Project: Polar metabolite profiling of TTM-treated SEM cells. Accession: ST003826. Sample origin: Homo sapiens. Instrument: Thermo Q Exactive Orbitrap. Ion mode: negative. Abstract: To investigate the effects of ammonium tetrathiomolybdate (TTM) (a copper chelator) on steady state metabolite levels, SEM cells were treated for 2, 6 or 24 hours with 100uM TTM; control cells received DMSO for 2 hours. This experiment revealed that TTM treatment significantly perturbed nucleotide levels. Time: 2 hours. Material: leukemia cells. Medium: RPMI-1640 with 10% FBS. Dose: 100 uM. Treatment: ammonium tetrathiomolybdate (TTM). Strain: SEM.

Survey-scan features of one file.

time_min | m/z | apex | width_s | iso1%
10.76 | 263.976 | 3.8e5 | 20 | -
10.76 | 213.040 | 2.6e5 | 13 | -
10.76 | 296.070 | 2.3e5 | 22 | -
10.78 | 204.051 | 2.4e6 | 17 | -
10.78 | 149.009 | 2.1e6 | 15 | -
10.78 | 240.998 | 1.1e6 | 13 | -
10.78 | 497.058 | 1.1e6 | 14 | -
10.78 | 118.014 | 7.7e5 | 15 | -
10.78 | 278.051 | 3.9e5 | 15 | -
10.78 | 369.031 | 2.6e5 | 17 | -
10.78 | 361.041 | 2.3e5 | 19 | -
10.80 | 452.048 | 2.4e6 | 23 | 19
10.80 | 433.042 | 1.2e6 | 14 | -
10.80 | 277.037 | 1.1e6 | 30 | -
10.80 | 88.988 | 8.1e5 | 17 | -
10.80 | 463.053 | 6.4e5 | 39 | -
10.80 | 537.052 | 6.0e5 | 16 | -
10.80 | 78.959 | 4.8e5 | 17 | -
10.80 | 157.087 | 3.3e5 | 89 | -
10.80 | 496.062 | 2.2e5 | 7 | -
10.82 | 527.068 | 2.0e6 | 14 | 21
10.82 | 426.982 | 1.2e6 | 22 | -
10.82 | 377.017 | 1.0e6 | 17 | -
10.82 | 365.016 | 1.0e6 | 10 | -
10.82 | 453.032 | 8.3e5 | 23 | -
10.82 | 526.072 | 4.9e5 | 16 | -
10.82 | 415.070 | 4.9e5 | 21 | -
10.82 | 735.991 | 4.2e5 | 14 | -
10.82 | 207.004 | 4.0e5 | 5 | -
10.82 | 336.057 | 2.5e5 | 24 | -
10.82 | 364.020 | 2.3e5 | 6 | -
10.84 | 295.067 | 1.7e6 | 31 | -
10.84 | 135.022 | 9.1e5 | 19 | -
10.84 | 339.093 | 2.4e5 | 7 | -
10.84 | 258.061 | 2.0e5 | 32 | -
10.86 | 378.036 | 2.4e6 | 21 | -
10.86 | 409.043 | 1.3e6 | 28 | -
10.86 | 313.066 | 6.4e5 | 12 | -
10.86 | 408.046 | 3.7e5 | 20 | -
10.86 | 440.996 | 3.3e5 | 9 | -
10.86 | 324.057 | 3.1e5 | 13 | -
10.86 | 376.020 | 2.8e5 | 7 | -
10.88 | 173.009 | 2.0e6 | 15 | 15
10.88 | 111.008 | 1.5e6 | 16 | -
10.88 | 406.031 | 1.4e6 | 14 | -
10.88 | 380.035 | 1.2e6 | 17 | 26
10.88 | 184.025 | 1.1e6 | 16 | -
10.88 | 399.041 | 8.9e5 | 14 | -
10.88 | 243.014 | 6.4e5 | 19 | -
10.88 | 457.994 | 6.3e5 | 10 | -
10.88 | 310.988 | 6.2e5 | 31 | -
10.88 | 460.899 | 4.3e5 | 23 | -
10.88 | 89.006 | 2.7e5 | 14 | -
10.88 | 143.071 | 2.6e5 | 259 | -
10.88 | 744.084 | 2.5e5 | 13 | -
10.88 | 452.035 | 2.3e5 | 10 | -
10.90 | 135.035 | 3.3e6 | 16 | -
10.90 | 135.024 | 2.4e6 | 15 | -
10.90 | 240.014 | 1.1e6 | 14 | -
10.90 | 416.039 | 8.7e5 | 23 | -
10.90 | 438.021 | 5.0e5 | 27 | -
10.90 | 439.052 | 3.8e5 | 27 | -
10.90 | 541.064 | 2.9e5 | 7 | -
10.90 | 208.046 | 2.5e5 | 10 | -
10.90 | 210.022 | 2.1e5 | 8 | -
10.92 | 307.047 | 2.8e6 | 15 | 10
10.92 | 279.052 | 2.4e6 | 16 | -
10.92 | 350.041 | 2.4e6 | 15 | -
10.92 | 381.048 | 1.9e6 | 16 | -
10.92 | 257.981 | 1.4e6 | 5 | -
10.92 | 272.041 | 1.3e6 | 25 | -
10.92 | 249.042 | 9.6e5 | 24 | -
10.92 | 295.885 | 6.5e5 | 9 | -
10.92 | 438.981 | 5.0e5 | 13 | -
10.92 | 306.052 | 5.0e5 | 13 | -
10.92 | 602.985 | 4.9e5 | 8 | -
10.92 | 297.882 | 4.8e5 | 19 | -
10.92 | 331.030 | 3.5e5 | 14 | -
10.92 | 109.040 | 3.5e5 | 8 | -
10.92 | 259.984 | 2.9e5 | 9 | -
10.92 | 171.066 | 2.5e5 | 27 | -
10.92 | 243.062 | 2.5e5 | 15 | -
10.92 | 111.045 | 2.2e5 | 13 | -
10.92 | 313.019 | 2.1e5 | 6 | -
10.94 | 456.992 | 3.3e6 | 15 | -
10.94 | 458.999 | 6.1e5 | 28 | -
10.94 | 266.051 | 5.3e5 | 20 | -
10.94 | 346.041 | 4.1e5 | 13 | -
10.94 | 438.041 | 2.7e5 | 20 | -
10.94 | 477.032 | 2.6e5 | 10 | -
10.94 | 178.035 | 2.6e5 | 14 | -
10.94 | 110.990 | 2.3e5 | 7 | -
10.95 | 437.018 | 3.3e6 | 28 | -
10.95 | 209.018 | 1.5e6 | 24 | -
10.95 | 88.988 | 1.5e6 | 19 | -
10.95 | 402.995 | 1.0e6 | 15 | -
10.95 | 157.011 | 7.4e5 | 27 | -
10.95 | 280.039 | 6.7e5 | 19 | -
10.95 | 534.968 | 6.2e5 | 14 | -
10.95 | 262.028 | 6.1e5 | 14 | -
10.95 | 483.060 | 3.6e5 | 15 | -
10.95 | 228.014 | 3.5e5 | 29 | -
10.95 | 225.003 | 3.0e5 | 14 | -
10.97 | 435.058 | 2.2e6 | 16 | -
10.97 | 423.046 | 1.8e6 | 15 | -
10.97 | 458.902 | 7.4e5 | 71 | -
10.97 | 495.043 | 6.9e5 | 19 | -
10.97 | 266.059 | 4.9e5 | 5 | -
10.97 | 105.757 | 4.7e5 | 15 | -
10.97 | 319.043 | 4.2e5 | 22 | -
10.97 | 135.019 | 3.5e5 | 20 | -
10.97 | 229.976 | 3.4e5 | 56 | -
10.97 | 478.051 | 2.6e5 | 14 | -
10.97 | 494.046 | 2.6e5 | 16 | -
10.97 | 169.007 | 2.5e5 | 17 | -
10.99 | 229.035 | 1.2e6 | 13 | -
10.99 | 491.048 | 5.8e5 | 16 | -
10.99 | 452.992 | 5.4e5 | 22 | -
10.99 | 276.043 | 5.1e5 | 25 | -
10.99 | 135.038 | 4.9e5 | 25 | -
10.99 | 469.046 | 2.6e5 | 16 | -
11.01 | 104.035 | 3.7e6 | 12 | -
11.01 | 275.051 | 7.7e5 | 13 | -
11.01 | 135.073 | 4.3e5 | 8 | -
11.01 | 112.937 | 3.7e5 | 23 | -
11.01 | 327.035 | 3.0e5 | 29 | -
11.01 | 362.016 | 2.8e5 | 10 | -
11.01 | 97.029 | 2.7e5 | 23 | -
11.03 | 437.037 | 1.6e6 | 24 | -
11.03 | 392.027 | 1.6e6 | 12 | -
11.03 | 479.047 | 9.3e5 | 16 | -
11.03 | 434.061 | 4.2e5 | 22 | -
11.03 | 308.062 | 4.0e5 | 31 | -
11.03 | 81.046 | 3.6e5 | 128 | -
11.03 | 437.093 | 3.4e5 | 51 | -
11.03 | 305.061 | 2.7e5 | 12 | -
11.03 | 429.052 | 2.6e5 | 19 | -
11.03 | 118.005 | 2.5e5 | 51 | -
11.03 | 436.061 | 2.4e5 | 10 | -
11.03 | 322.049 | 2.3e5 | 13 | -
11.03 | 393.046 | 2.2e5 | 13 | -
11.03 | 346.077 | 2.2e5 | 14 | -
11.05 | 228.996 | 1.1e6 | 34 | -
11.05 | 267.014 | 3.3e5 | 24 | -
11.05 | 231.062 | 3.1e5 | 17 | -
11.05 | 419.083 | 2.4e5 | 20 | -
11.07 | 257.981 | 1.3e6 | 6 | -
11.07 | 278.057 | 5.2e5 | 5 | -
11.07 | 152.989 | 4.6e5 | 17 | -
11.07 | 156.030 | 3.3e5 | 27 | -
11.07 | 291.083 | 3.2e5 | 27 | -
11.07 | 183.030 | 2.8e5 | 49 | -
11.07 | 362.072 | 2.7e5 | 34 | -
11.07 | 110.991 | 2.6e5 | 14 | -
11.09 | 262.056 | 3.5e6 | 13 | 12
11.09 | 242.030 | 2.6e6 | 14 | 9
11.09 | 179.019 | 1.8e6 | 17 | -
11.09 | 270.025 | 1.1e6 | 16 | -
11.09 | 260.041 | 9.3e5 | 15 | -
11.09 | 483.042 | 8.5e5 | 14 | -
11.09 | 261.948 | 8.2e5 | 16 | -
11.09 | 218.030 | 6.0e5 | 16 | -
11.09 | 222.033 | 4.7e5 | 20 | -
11.09 | 105.015 | 3.4e5 | 12 | -
11.09 | 155.035 | 3.2e5 | 26 | -
11.09 | 525.052 | 2.9e5 | 20 | -
11.09 | 230.030 | 2.8e5 | 53 | -
11.09 | 367.051 | 2.7e5 | 13 | -
11.09 | 271.009 | 2.3e5 | 9 | -
11.11 | 395.027 | 1.4e6 | 15 | -
11.11 | 332.062 | 1.2e6 | 22 | -
11.11 | 351.056 | 8.8e5 | 38 | -
11.11 | 277.019 | 5.9e5 | 15 | -
11.11 | 551.068 | 3.7e5 | 16 | -
11.11 | 361.058 | 3.7e5 | 15 | -
11.11 | 134.987 | 3.5e5 | 28 | -
11.11 | 175.036 | 3.4e5 | 19 | -
11.11 | 344.062 | 2.8e5 | 37 | -
11.11 | 244.059 | 2.5e5 | 6 | -
11.11 | 407.094 | 2.4e5 | 22 | -
11.11 | 461.037 | 2.3e5 | 14 | -
11.11 | 322.078 | 2.3e5 | 37 | -
11.11 | 123.902 | 2.3e5 | 24 | -
11.11 | 386.072 | 2.0e5 | 13 | -
11.13 | 267.035 | 3.0e6 | 14 | 10
11.13 | 329.051 | 1.0e6 | 13 | -
11.13 | 132.030 | 7.1e5 | 20 | -
11.13 | 467.048 | 6.5e5 | 22 | -
11.13 | 203.067 | 3.5e5 | 15 | -
11.13 | 458.038 | 3.1e5 | 16 | -
11.13 | 383.083 | 2.7e5 | 19 | -
11.13 | 73.029 | 2.2e5 | 20 | -
11.13 | 509.057 | 2.0e5 | 12 | -
11.15 | 363.056 | 2.6e6 | 13 | 12
11.15 | 310.049 | 6.9e5 | 15 | -
11.15 | 436.041 | 4.1e5 | 27 | -
11.15 | 201.981 | 3.8e5 | 240 | -
11.15 | 394.030 | 2.9e5 | 16 | -
11.15 | 379.051 | 2.8e5 | 9 | -
11.17 | 465.032 | 1.2e6 | 14 | -
11.17 | 155.000 | 8.8e5 | 31 | -
11.17 | 177.040 | 8.7e5 | 16 | -
11.17 | 286.919 | 6.1e5 | 65 | -
11.17 | 417.067 | 4.6e5 | 24 | -
11.17 | 252.044 | 3.0e5 | 16 | -
11.17 | 123.009 | 2.4e5 | 57 | -
11.17 | 313.020 | 2.0e5 | 10 | -
11.19 | 423.077 | 1.4e6 | 28 | 29
11.19 | 241.011 | 6.0e5 | 14 | -
11.19 | 385.099 | 5.4e5 | 27 | -
11.19 | 521.058 | 3.9e5 | 29 | -
11.19 | 269.030 | 3.7e5 | 27 | -
11.19 | 464.036 | 3.0e5 | 9 | -
11.19 | 107.999 | 2.4e5 | 21 | -
11.19 | 354.046 | 2.3e5 | 9 | -
11.19 | 341.051 | 2.2e5 | 7 | -
11.19 | 114.056 | 2.2e5 | 8 | -
11.19 | 145.050 | 2.0e5 | 17 | -
11.21 | 303.083 | 9.0e5 | 12 | -
11.21 | 557.080 | 5.3e5 | 13 | -
11.21 | 118.991 | 5.2e5 | 9 | -
11.21 | 124.040 | 2.4e5 | 36 | -
11.21 | 189.040 | 2.4e5 | 30 | -
11.21 | 426.954 | 2.3e5 | 37 | -
11.21 | 264.036 | 2.1e5 | 9 | -
11.23 | 138.019 | 2.3e6 | 248 | -
11.23 | 80.965 | 1.1e6 | 192 | -
11.23 | 360.056 | 5.3e5 | 16 | -
11.23 | 381.067 | 4.1e5 | 22 | -
11.23 | 402.010 | 3.9e5 | 15 | -
11.23 | 433.061 | 2.4e5 | 20 | -
11.24 | 303.999 | 1.5e6 | 10 | -
11.24 | 118.993 | 1.5e6 | 17 | -
11.24 | 366.067 | 9.1e5 | 24 | -
11.24 | 239.040 | 3.2e5 | 17 | -
11.24 | 285.072 | 2.6e5 | 12 | -
11.24 | 469.063 | 2.2e5 | 14 | -
11.24 | 189.021 | 2.2e5 | 15 | -
11.26 | 206.030 | 2.0e6 | 13 | -
11.26 | 368.976 | 1.8e6 | 15 | 16
11.26 | 134.045 | 1.1e6 | 10 | -
11.26 | 446.953 | 6.9e5 | 13 | -
11.26 | 304.011 | 5.6e5 | 12 | -
11.26 | 391.032 | 5.6e5 | 15 | -
11.26 | 333.026 | 5.1e5 | 8 | -
11.26 | 288.917 | 3.5e5 | 36 | -
11.26 | 403.032 | 2.4e5 | 16 | -
11.28 | 319.011 | 6.7e5 | 10 | -
11.28 | 184.985 | 3.7e5 | 19 | -
11.28 | 118.986 | 3.6e5 | 8 | -
11.28 | 200.997 | 3.0e5 | 41 | -
11.28 | 350.965 | 3.0e5 | 9 | -
11.28 | 419.027 | 2.1e5 | 19 | -
11.28 | 288.036 | 2.1e5 | 16 | -
11.30 | 159.010 | 3.6e6 | 15 | -
11.30 | 334.021 | 1.6e6 | 13 | -
11.30 | 192.981 | 1.3e6 | 12 | -
11.30 | 262.025 | 1.2e6 | 38 | 17
11.30 | 158.014 | 8.9e5 | 14 | -
11.30 | 219.031 | 6.4e5 | 15 | -
11.30 | 257.981 | 4.5e5 | 6 | -
11.30 | 262.949 | 3.8e5 | 8 | -
11.30 | 439.072 | 3.1e5 | 24 | -
11.30 | 201.992 | 2.5e5 | 7 | -
11.30 | 363.037 | 2.4e5 | 16 | -
11.30 | 404.938 | 2.0e5 | 7 | -
11.30 | 483.098 | 2.0e5 | 8 | -
11.32 | 101.005 | 1.4e6 | 10 | -
11.32 | 202.004 | 1.3e6 | 16 | -
11.32 | 116.983 | 1.3e6 | 20 | -
11.32 | 239.004 | 6.1e5 | 20 | -
11.32 | 236.970 | 4.6e5 | 13 | -
11.32 | 314.948 | 4.0e5 | 9 | -
11.32 | 116.035 | 3.6e5 | 33 | -
11.32 | 100.008 | 3.3e5 | 14 | -
11.32 | 270.958 | 3.2e5 | 9 | -
11.32 | 420.078 | 2.7e5 | 16 | -
11.34 | 349.002 | 5.2e5 | 15 | -
11.34 | 386.072 | 2.6e5 | 16 | -
11.34 | 297.046 | 2.5e5 | 17 | -
11.34 | 247.999 | 2.2e5 | 13 | -
11.36 | 246.976 | 1.1e6 | 15 | -
11.36 | 365.017 | 1.0e6 | 24 | -
11.36 | 260.986 | 7.4e5 | 14 | -
11.36 | 246.061 | 2.7e5 | 21 | -
11.36 | 286.056 | 2.5e5 | 16 | -
11.38 | 144.995 | 8.3e5 | 17 | -
11.38 | 140.980 | 7.9e5 | 16 | -
11.38 | 150.012 | 4.1e5 | 12 | -
11.38 | 74.001 | 4.1e5 | 15 | -
11.38 | 249.997 | 3.0e5 | 12 | -
11.38 | 436.915 | 2.5e5 | 8 | -
11.38 | 282.964 | 2.4e5 | 5 | -
11.38 | 453.087 | 2.4e5 | 28 | -
11.40 | 335.073 | 1.8e6 | 35 | 14
11.40 | 252.998 | 5.7e5 | 17 | -
11.40 | 375.037 | 4.9e5 | 21 | -
11.40 | 258.025 | 4.6e5 | 30 | -
11.40 | 119.034 | 4.2e5 | 13 | -
11.40 | 364.032 | 3.4e5 | 12 | -
11.40 | 237.004 | 2.7e5 | 17 | -
11.40 | 248.973 | 2.6e5 | 16 | -
11.42 | 201.004 | 1.5e6 | 20 | -
11.42 | 290.020 | 9.1e5 | 19 | -
11.42 | 114.056 | 2.1e5 | 12 | -
11.44 | 293.032 | 8.8e5 | 21 | -
11.44 | 359.073 | 3.6e5 | 16 | -
11.44 | 365.034 | 2.4e5 | 16 | -
11.46 | 212.020 | 6.3e5 | 16 | -
11.46 | 211.024 | 3.7e5 | 15 | -
11.48 | 300.036 | 1.0e6 | 16 | -
11.48 | 465.069 | 2.8e5 | 41 | -
11.48 | 292.036 | 2.8e5 | 10 | -
11.48 | 389.072 | 2.7e5 | 82 | -
11.48 | 465.087 | 2.6e5 | 16 | -
11.48 | 139.040 | 2.5e5 | 6 | -
11.48 | 394.991 | 2.5e5 | 8 | -
11.50 | 128.035 | 3.3e6 | 154 | -
11.50 | 334.046 | 2.0e6 | 16 | -
11.50 | 343.030 | 8.6e5 | 16 | 25
11.50 | 362.993 | 8.0e5 | 169 | -
11.50 | 439.034 | 6.9e5 | 9 | -
11.50 | 367.050 | 3.6e5 | 14 | -
11.50 | 450.088 | 2.8e5 | 22 | -
11.50 | 275.021 | 2.5e5 | 16 | -
11.50 | 371.083 | 2.5e5 | 13 | -
11.50 | 356.062 | 2.2e5 | 8 | -
11.50 | 170.009 | 2.0e5 | 61 | -
11.52 | 345.046 | 1.8e6 | 16 | 19
11.52 | 424.041 | 1.5e6 | 10 | -
11.52 | 394.031 | 6.2e5 | 9 | -
11.52 | 417.052 | 4.2e5 | 10 | -
11.52 | 390.981 | 3.9e5 | 8 | -
11.52 | 261.061 | 2.6e5 | 41 | -
11.52 | 200.997 | 2.3e5 | 165 | -
11.52 | 447.077 | 2.3e5 | 12 | -
11.52 | 406.031 | 2.1e5 | 14 | -
11.52 | 250.028 | 2.0e5 | 15 | -
11.54 | 395.027 | 2.0e6 | 17 | 20
11.54 | 367.032 | 1.0e6 | 16 | -
11.54 | 352.981 | 5.9e5 | 14 | -
11.54 | 168.981 | 5.1e5 | 10 | -
11.54 | 497.058 | 4.5e5 | 10 | -
11.54 | 495.042 | 3.2e5 | 8 | -
11.54 | 247.007 | 2.8e5 | 20 | -
11.54 | 440.997 | 2.8e5 | 13 | -
11.54 | 289.995 | 2.1e5 | 9 | -
11.56 | 147.030 | 3.4e6 | 9 | -
11.56 | 87.009 | 1.7e6 | 17 | -
11.56 | 381.048 | 1.2e6 | 16 | 19
11.56 | 276.072 | 1.0e6 | 13 | -
11.56 | 206.960 | 4.5e5 | 13 | -
11.56 | 322.980 | 2.8e5 | 116 | -
11.56 | 88.980 | 2.7e5 | 28 | -
11.56 | 124.040 | 2.3e5 | 10 | -
11.57 | 250.950 | 3.2e6 | 15 | -
11.57 | 441.050 | 1.1e6 | 15 | -
11.57 | 134.975 | 7.9e5 | 14 | -
11.57 | 443.013 | 7.8e5 | 15 | -
11.57 | 338.966 | 4.3e5 | 16 | -
11.57 | 162.004 | 3.3e5 | 8 | -
11.57 | 416.943 | 3.0e5 | 15 | -
11.57 | 378.067 | 2.9e5 | 23 | -
11.57 | 463.072 | 2.4e5 | 21 | -
11.57 | 183.004 | 2.0e5 | 10 | -
11.59 | 328.927 | 2.8e6 | 13 | 11
11.59 | 303.999 | 2.8e6 | 10 | -
11.59 | 100.988 | 1.5e6 | 16 | -
11.59 | 336.057 | 1.5e6 | 30 | -
11.59 | 235.026 | 1.1e6 | 16 | -
11.59 | 161.026 | 1.0e6 | 12 | -
11.59 | 418.959 | 8.9e5 | 14 | -
11.59 | 301.056 | 6.1e5 | 24 | -
11.59 | 113.024 | 5.8e5 | 17 | -
11.59 | 364.051 | 5.1e5 | 33 | -
11.59 | 128.968 | 4.5e5 | 21 | -
11.59 | 200.952 | 4.4e5 | 9 | -
11.59 | 189.004 | 3.5e5 | 17 | -
11.59 | 166.965 | 3.2e5 | 8 | -
11.59 | 370.992 | 2.9e5 | 8 | -
11.59 | 127.040 | 2.1e5 | 9 | -
11.59 | 222.972 | 2.0e5 | 7 | -
11.59 | 256.236 | 2.0e5 | 17 | -
11.61 | 221.943 | 2.7e6 | 19 | -
11.61 | 322.971 | 2.7e6 | 15 | 11
11.61 | 203.983 | 1.5e6 | 16 | -
11.61 | 426.057 | 1.4e6 | 14 | -
11.61 | 396.046 | 1.0e6 | 13 | -
11.61 | 323.006 | 6.5e5 | 9 | -
11.61 | 215.983 | 4.5e5 | 12 | -
11.61 | 165.047 | 4.5e5 | 17 | -
11.61 | 160.030 | 4.2e5 | 9 | -
11.61 | 244.014 | 3.8e5 | 14 | -
11.61 | 333.082 | 3.5e5 | 15 | -
11.61 | 234.030 | 3.4e5 | 8 | -
11.61 | 173.026 | 3.3e5 | 14 | -
11.61 | 158.009 | 3.0e5 | 8 | -
11.61 | 239.019 | 3.0e5 | 16 | -
11.61 | 212.953 | 2.9e5 | 10 | -
11.61 | 297.046 | 2.5e5 | 15 | -
